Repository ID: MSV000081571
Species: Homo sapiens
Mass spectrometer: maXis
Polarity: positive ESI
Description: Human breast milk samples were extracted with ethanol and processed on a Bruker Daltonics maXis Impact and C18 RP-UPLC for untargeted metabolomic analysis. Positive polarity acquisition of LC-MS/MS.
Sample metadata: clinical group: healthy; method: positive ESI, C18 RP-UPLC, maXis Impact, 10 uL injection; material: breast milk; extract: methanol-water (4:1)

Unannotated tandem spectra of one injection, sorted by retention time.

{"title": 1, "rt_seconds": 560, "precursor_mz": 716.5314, "msms": [[575.510, 100], [262.256, 64], [576.515, 32], [250.253, 17], [577.520, 14], [184.075, 13], [516.483, 10], [504.481, 10], [263.255, 9], [534.489, 8], [280.268, 6], [517.493, 5], [251.258, 5], [337.279, 5], [264.266, 4], [306.285, 4], [313.280, 4], [175.130, 4], [447.296, 4], [123.118, 4], [535.502, 3], [121.103, 3]]}

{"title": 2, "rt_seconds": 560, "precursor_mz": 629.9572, "msms": [[157.127, 100], [353.234, 65], [285.016, 58], [133.086, 48], [175.138, 48], [223.066, 46], [299.059, 44], [225.042, 42], [216.174, 42], [611.406, 41], [527.362, 40], [89.068, 39], [115.080, 38], [355.202, 38], [405.031, 38], [429.285, 38], [231.160, 36], [95.089, 33], [295.198, 33], [372.246, 31], [313.280, 31], [303.026, 30]]}

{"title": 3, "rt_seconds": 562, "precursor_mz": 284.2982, "msms": [[284.298, 100], [266.284, 14], [192.876, 11], [256.891, 9], [246.905, 8], [248.900, 6], [116.973, 6], [194.872, 6], [202.862, 6], [112.122, 5], [119.961, 5], [79.057, 5], [215.889, 5], [231.898, 4], [217.886, 4], [233.906, 4], [204.853, 4], [119.027, 4], [174.864, 4], [84.085, 4], [121.958, 4], [132.947, 4]]}

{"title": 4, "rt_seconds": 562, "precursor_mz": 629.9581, "msms": [[157.125, 100], [233.179, 48], [117.090, 46], [429.291, 36], [175.135, 26], [102.071, 23], [115.072, 23], [299.061, 22], [469.323, 22], [158.129, 21], [215.166, 20], [546.367, 20], [234.186, 19], [355.081, 19], [177.110, 19], [470.313, 18], [527.364, 18], [525.378, 17], [124.088, 17], [99.082, 17], [159.135, 17], [563.378, 17]]}

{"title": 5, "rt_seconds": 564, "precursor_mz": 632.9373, "msms": [[632.935, 100], [157.125, 15], [611.419, 5], [505.332, 4], [170.070, 3], [430.281, 3], [613.482, 3], [132.058, 3], [629.664, 3], [233.186, 3], [133.086, 3], [331.221, 3], [313.227, 3], [504.347, 2], [244.811, 2], [612.906, 2], [89.062, 2], [317.024, 2], [595.741, 2], [630.489, 2], [187.097, 2]]}

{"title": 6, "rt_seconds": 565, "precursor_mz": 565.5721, "msms": [[310.314, 100], [282.282, 90], [283.287, 27], [281.297, 25], [299.311, 24], [311.317, 16], [327.337, 15], [309.331, 12], [565.569, 7], [181.111, 5], [117.093, 5], [137.095, 5], [269.212, 4], [544.489, 4], [253.125, 4], [407.232, 4], [213.040, 4], [409.234, 4], [416.317, 4], [183.082, 3], [432.293, 3], [299.360, 3]]}

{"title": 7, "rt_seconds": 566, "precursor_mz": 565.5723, "msms": [[310.315, 100], [282.282, 86], [283.287, 22], [299.308, 18], [309.331, 17], [311.319, 14], [281.307, 8], [327.345, 6], [565.574, 6], [328.343, 5], [295.959, 4], [563.372, 3], [174.016, 3], [131.098, 3], [522.148, 3], [284.294, 2], [159.114, 2], [551.434, 2], [476.363, 2], [339.232, 2], [175.154, 2], [323.244, 2]]}

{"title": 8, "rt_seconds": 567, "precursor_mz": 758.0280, "msms": [[184.075, 100], [758.026, 16], [185.080, 4], [756.512, 4]]}

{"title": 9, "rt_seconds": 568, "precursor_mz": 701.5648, "msms": [[184.075, 100], [262.256, 24], [250.256, 15], [698.960, 7], [185.078, 7], [264.267, 5], [280.268, 4], [699.455, 4], [504.477, 4], [263.261, 3], [251.263, 3], [698.450, 3], [519.506, 3], [238.255, 2]]}

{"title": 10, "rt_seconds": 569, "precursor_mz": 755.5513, "msms": [[184.075, 100], [361.279, 19], [362.283, 9], [389.254, 6], [233.179, 6], [392.299, 6], [364.286, 5], [505.341, 5], [570.531, 5], [175.134, 5], [506.354, 5], [389.309, 4], [737.510, 4], [363.290, 4], [621.420, 4], [95.090, 3], [614.524, 3], [159.119, 3], [439.384, 3], [447.290, 3], [613.531, 3], [190.120, 3]]}

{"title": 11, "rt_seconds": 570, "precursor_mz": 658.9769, "msms": [[157.126, 100], [168.113, 28], [133.086, 24], [89.066, 23], [146.104, 22], [429.289, 21], [435.303, 21], [215.167, 20], [371.241, 20], [487.333, 20], [219.128, 20], [177.115, 19], [447.287, 18], [622.470, 17], [609.569, 17], [115.076, 16], [190.118, 16], [178.107, 16], [101.059, 15], [657.223, 15], [621.423, 15], [261.166, 14]]}

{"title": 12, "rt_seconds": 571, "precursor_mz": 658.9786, "msms": [[157.125, 100], [233.180, 61], [175.139, 31], [215.170, 28], [313.204, 26], [168.107, 23], [115.072, 22], [429.284, 21], [372.251, 21], [505.335, 21], [448.305, 20], [124.080, 19], [117.091, 19], [371.239, 19], [99.079, 18], [389.264, 18], [97.073, 17], [469.317, 17], [353.239, 17], [379.237, 15], [145.090, 15], [158.129, 14]]}
